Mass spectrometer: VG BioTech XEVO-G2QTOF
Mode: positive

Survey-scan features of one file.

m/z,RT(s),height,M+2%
775.462,607,2.3e3,12
496.339,608,3.4e3,-
259.191,613,2.3e3,-
185.118,613,1.7e3,-
281.173,613,2.2e3,-
111.045,614,1.6e3,-
129.055,614,3.5e3,-
657.222,614,9.9e2,-
141.984,614,1.0e3,-
112.520,616,1.3e3,-
441.214,620,1.2e3,19
223.990,621,9.3e2,-
441.216,623,9.1e2,-
149.025,625,5.2e3,-
527.253,625,1.1e3,-
91.504,626,1.1e3,-
182.963,626,8.8e2,-
223.990,628,9.0e2,-
186.983,629,1.3e3,-
223.989,631,1.0e3,-
140.996,632,9.4e2,-
141.984,632,1.0e3,-
139.989,632,2.1e3,-
184.986,633,2.9e3,-
613.412,633,3.3e3,-
111.522,634,2.3e3,-
432.711,635,1.7e3,-
614.416,635,1.1e3,-
645.438,635,1.7e3,-
595.401,635,8.9e2,-
433.208,635,1.9e3,-
432.209,635,2.9e3,-
627.426,635,1.2e3,-
111.021,638,1.6e4,-
113.018,638,1.6e3,-
112.019,638,7.4e3,-
90.507,639,2.7e3,-
91.505,640,1.4e3,-
284.912,640,9.0e2,-
430.209,641,1.0e3,-
641.444,642,1.1e3,-
90.507,644,1.4e3,-
655.458,649,9.1e2,-
261.223,651,1.5e3,-
354.272,651,1.1e3,-
353.270,651,4.4e3,-
640.289,653,1.0e3,-
639.283,653,2.4e3,-
824.568,653,1.0e3,-
111.118,654,1.2e3,-
595.401,654,5.2e3,11
659.457,654,2.3e3,-
780.549,654,1.5e3,21
403.232,654,1.1e3,-
856.542,654,1.5e4,16
627.427,654,8.7e3,11
884.574,654,3.2e3,10
794.530,654,1.5e3,24
199.171,654,1.1e3,-
613.411,654,7.3e3,-
645.436,654,5.4e3,14
750.501,654,2.3e3,22
900.567,654,1.8e3,-
448.222,654,1.5e3,-
353.234,654,1.2e3,-
940.593,654,9.3e2,-
706.475,656,2.8e3,-
736.523,656,9.7e2,-
662.448,656,3.4e3,14
513.357,656,2.6e3,-
619.427,656,1.3e3,-
641.448,656,1.2e3,-
690.470,656,9.4e2,-
254.248,656,1.8e3,-
655.279,656,3.3e3,-
254.250,656,1.2e3,-
618.423,656,4.0e3,-
607.256,656,2.1e3,9
692.497,656,1.5e3,-
602.429,656,1.2e3,-
574.397,656,2.6e3,-
531.371,656,1.6e3,-
648.469,656,1.6e3,-
514.366,657,1.3e3,-
657.292,657,1.1e3,-
530.369,657,1.4e3,-
673.467,657,1.2e3,-
646.458,657,8.8e2,-
641.443,657,2.4e3,-
673.475,657,1.1e3,-
655.459,657,8.9e2,-
852.549,657,2.6e3,21
604.443,657,1.7e3,-
623.432,657,1.2e3,-
588.447,657,9.8e2,-
279.097,657,8.8e2,-
338.342,657,1.8e3,-
560.417,658,2.4e3,9
544.422,658,1.3e3,-
149.024,658,2.9e3,-
228.233,658,1.0e3,-
516.391,658,1.8e3,-
336.327,658,1.4e3,-
282.281,658,9.1e2,-
556.444,659,1.0e3,-
472.363,659,9.8e2,-
170.097,659,1.4e3,-
245.227,659,1.2e3,-
263.239,659,2.5e3,-
280.264,659,6.1e3,-
263.236,659,2.7e3,-
870.559,659,1.3e3,-
171.150,659,2.1e3,-
382.240,659,9.5e2,-
435.290,659,2.2e3,-
99.093,659,1.4e3,-
655.278,659,9.7e2,-
181.123,660,7.5e3,-
101.072,660,1.7e3,-
512.418,660,1.7e3,-
600.415,660,3.0e3,7
496.422,660,1.7e3,-
617.417,660,1.2e3,-
468.391,660,2.2e3,-
163.113,660,2.0e3,-
315.197,660,9.0e2,-
382.247,660,1.0e3,-
407.338,660,2.2e3,-
451.365,660,1.0e3,-
251.047,660,9.4e2,-
424.364,660,2.0e3,-
408.369,660,2.2e3,-
452.395,660,2.9e3,-
363.311,660,4.4e3,-
438.380,660,1.4e3,-
147.932,660,8.8e2,-
319.286,661,1.9e3,-
364.343,661,8.8e2,-
279.095,662,1.1e3,-
408.371,662,9.5e2,-
207.160,662,1.4e3,-
338.341,662,1.1e3,-
884.575,662,1.4e3,-
614.485,663,1.0e3,-
381.244,663,2.9e3,-
526.433,663,2.4e3,-
163.113,663,1.8e3,-
146.981,663,1.5e3,-
885.581,663,9.1e2,-
617.420,663,3.0e3,-
599.412,663,1.3e4,12
662.419,663,1.2e3,-
554.463,663,1.1e3,-
167.108,663,1.0e3,-
581.398,663,9.1e2,-
616.412,663,3.8e3,-
465.380,663,1.0e3,-
615.406,663,5.5e3,-
482.406,663,2.5e3,-
570.459,663,1.6e3,-
631.400,663,1.1e3,-
597.396,663,9.5e2,-
315.196,663,8.9e2,-
633.417,663,1.0e3,-
144.983,663,2.9e3,-
661.413,663,1.3e3,-
377.327,664,1.9e3,-
421.354,664,1.6e3,-
438.383,664,1.8e3,-
554.465,664,1.2e3,13
466.411,664,2.7e3,-
510.437,664,2.3e3,-
655.281,664,1.4e3,-
438.379,664,1.4e3,-
796.523,664,1.8e3,19
824.550,664,1.3e3,-
422.384,665,2.3e3,-
338.343,669,1.1e3,-
824.548,669,9.7e2,-
862.565,669,1.5e3,-
761.485,669,1.7e3,-
807.548,669,1.4e3,-
582.426,669,1.1e3,-
599.430,670,3.0e3,-
861.546,670,1.3e3,-
848.553,670,1.1e3,24
581.421,670,3.4e3,-
806.542,670,2.3e3,-
599.421,670,3.6e3,-
822.536,670,9.0e2,-
600.408,670,1.2e3,-
599.412,671,3.1e3,-
381.242,671,1.5e3,11
616.406,671,1.0e3,-
256.264,671,2.6e3,-
621.270,672,4.3e4,11
1241.528,672,9.9e3,36
466.409,672,1.0e3,-
620.264,672,2.8e3,-
599.429,672,1.1e3,-
270.279,673,3.0e3,-
893.570,674,1.2e3,-
600.436,674,9.4e2,-
810.539,674,3.0e3,-
880.574,674,1.3e3,13
282.280,674,1.5e4,-
581.421,674,1.3e3,-
893.577,674,1.3e3,-
838.567,674,3.5e3,-
599.416,674,3.4e3,-
265.255,674,1.0e3,-
854.547,674,8.9e2,-
811.539,674,1.6e3,-
894.584,674,1.6e3,-
854.566,674,1.0e3,-
815.495,675,9.3e2,-
615.396,676,8.8e2,-
615.406,676,9.2e2,25
615.412,676,9.9e2,-
600.420,676,1.3e3,-
593.275,676,4.3e3,7
592.268,677,1.4e3,-
181.123,681,1.1e3,-
479.280,681,1.6e3,-
661.411,681,1.1e3,-
599.409,681,4.1e3,10
381.244,681,1.3e3,-
621.277,682,1.0e3,-
338.341,684,9.0e3,-
384.347,685,2.3e3,-
599.409,687,4.0e3,-
279.094,687,9.1e2,-
381.243,687,1.4e3,10
615.403,687,1.3e3,-
479.280,687,8.8e2,-
339.348,688,9.4e2,-
651.283,691,3.3e3,-
1213.573,692,1.8e4,40
639.282,692,3.2e3,12
622.279,692,2.8e3,-
607.292,692,1.6e5,10
606.285,692,8.1e3,-
655.277,692,4.2e3,-
623.285,692,2.2e3,-
638.277,692,1.4e3,-
608.236,692,1.7e3,-
621.276,692,9.5e2,-
671.272,692,1.1e3,-
1212.567,692,1.1e3,-
656.283,692,1.6e3,-
599.412,692,1.1e3,-
338.341,694,9.7e2,-
310.311,696,1.9e3,-
284.296,697,1.9e3,-
149.024,701,4.7e3,-
167.035,701,1.9e3,-
391.286,701,8.2e3,5
429.241,701,1.3e3,-
413.268,701,2.0e3,-
279.161,701,1.9e3,-
436.344,701,9.9e2,-
273.168,703,1.2e3,-
371.317,704,1.3e3,-
101.072,704,1.0e3,-
229.142,704,1.2e3,-
765.541,706,1.2e3,-
769.486,706,1.5e3,-
785.462,706,1.6e3,23
586.455,707,3.6e3,-
835.576,707,1.5e3,-
848.585,707,1.8e3,19
766.515,707,1.2e3,-
778.545,707,1.1e3,-
764.530,707,3.8e3,31
585.452,707,9.9e3,-
792.561,707,4.7e3,-
335.258,707,1.1e3,-
587.459,707,8.9e2,-
834.572,707,2.4e3,-
765.537,708,1.4e3,-
738.481,708,9.5e2,-
785.458,709,1.4e3,-
101.072,712,1.1e3,-
229.142,714,1.2e3,-
606.285,714,9.6e2,-
279.095,718,9.7e2,-
273.168,722,1.3e3,-
229.142,722,1.1e3,-
321.317,725,9.1e2,-
339.346,725,4.6e3,-
228.197,725,1.2e3,-
279.096,725,9.5e2,-
338.342,725,1.7e4,-
273.168,732,1.1e3,-
610.187,739,1.2e3,-
273.172,744,9.0e2,-
273.168,747,1.4e3,-
229.142,750,1.5e3,-
182.191,754,9.1e2,-
102.129,755,1.1e4,-
145.986,755,1.4e3,-
146.981,756,1.0e4,-
103.957,756,3.0e3,-
105.955,756,1.4e3,-
144.983,756,2.1e4,-
232.015,756,1.8e3,-
190.989,756,8.9e2,-
229.142,766,3.1e3,-
273.169,766,1.8e3,-
215.127,766,1.1e3,-
103.957,766,1.3e3,-
232.016,766,9.1e2,-
284.912,767,4.7e3,41
243.886,767,2.5e3,-
88.077,767,1.4e3,-
245.881,767,1.0e3,-
182.023,767,9.8e2,-
184.986,767,7.4e4,41
140.996,767,2.3e4,-
139.989,767,2.2e4,-
143.960,767,1.6e4,42
142.992,767,9.7e3,-
141.985,767,9.7e3,-
188.980,767,5.0e3,23
99.970,767,3.1e3,-
131.534,767,2.1e3,-
125.973,767,1.7e3,-
217.997,767,1.4e3,-
98.962,767,1.2e3,-
101.966,767,1.1e3,-
147.953,767,9.6e2,-
959.571,767,5.7e3,34
365.106,767,3.2e3,-
931.540,767,2.2e3,23
975.547,767,2.1e3,46
954.616,767,1.7e3,-
85.077,767,9.0e2,-
116.071,767,3.0e3,-
613.485,767,2.4e3,17
750.510,767,1.4e3,-
585.455,767,1.0e3,-
484.243,767,9.7e2,-
223.989,767,6.2e3,5
182.963,767,5.1e3,-
335.153,767,2.1e3,42
659.364,767,1.5e3,24
483.245,767,1.4e3,-
498.759,767,1.1e3,-
223.990,767,6.1e3,5
497.258,767,3.9e3,-
137.965,767,1.1e3,-
178.991,767,1.4e3,-
304.896,767,1.1e3,50
313.906,767,1.0e3,-
291.890,768,3.2e3,-
293.887,768,2.6e3,-
302.898,768,2.0e3,-
659.370,768,1.5e3,-
181.989,768,1.5e3,-
109.523,768,1.3e3,-
132.532,768,9.7e2,-
112.019,768,3.6e4,-
90.507,768,1.6e4,-
112.520,768,6.4e3,-
92.503,768,1.2e3,-
89.009,768,1.1e3,-
100.511,768,9.9e2,-
111.021,768,8.8e4,-
111.522,768,1.1e4,-
91.505,768,7.0e3,-
113.018,768,6.8e3,-
114.017,768,2.0e3,-
91.008,768,1.9e3,-
138.981,768,1.1e3,-
92.006,768,9.6e2,-
156.991,768,2.0e3,-
115.965,768,1.8e3,-
195.995,768,1.4e3,-
154.967,768,1.4e3,-
167.013,768,1.3e3,-
125.987,768,1.2e3,-
158.987,768,9.2e2,-
99.513,768,2.4e3,-
256.917,768,1.4e3,-
98.962,768,1.1e3,-
306.894,768,9.5e2,-
575.505,769,1.3e3,-
102.035,769,9.6e2,-
158.003,769,1.2e3,-
149.989,769,1.2e3,-
153.960,770,1.1e3,-
90.498,770,8.8e2,-
126.973,770,1.7e3,-
90.008,772,9.4e2,-
139.964,773,8.9e2,-
110.021,773,1.6e4,-
282.913,773,1.2e3,-
90.007,774,1.0e3,-
89.507,774,7.1e3,-
183.988,774,9.7e2,-
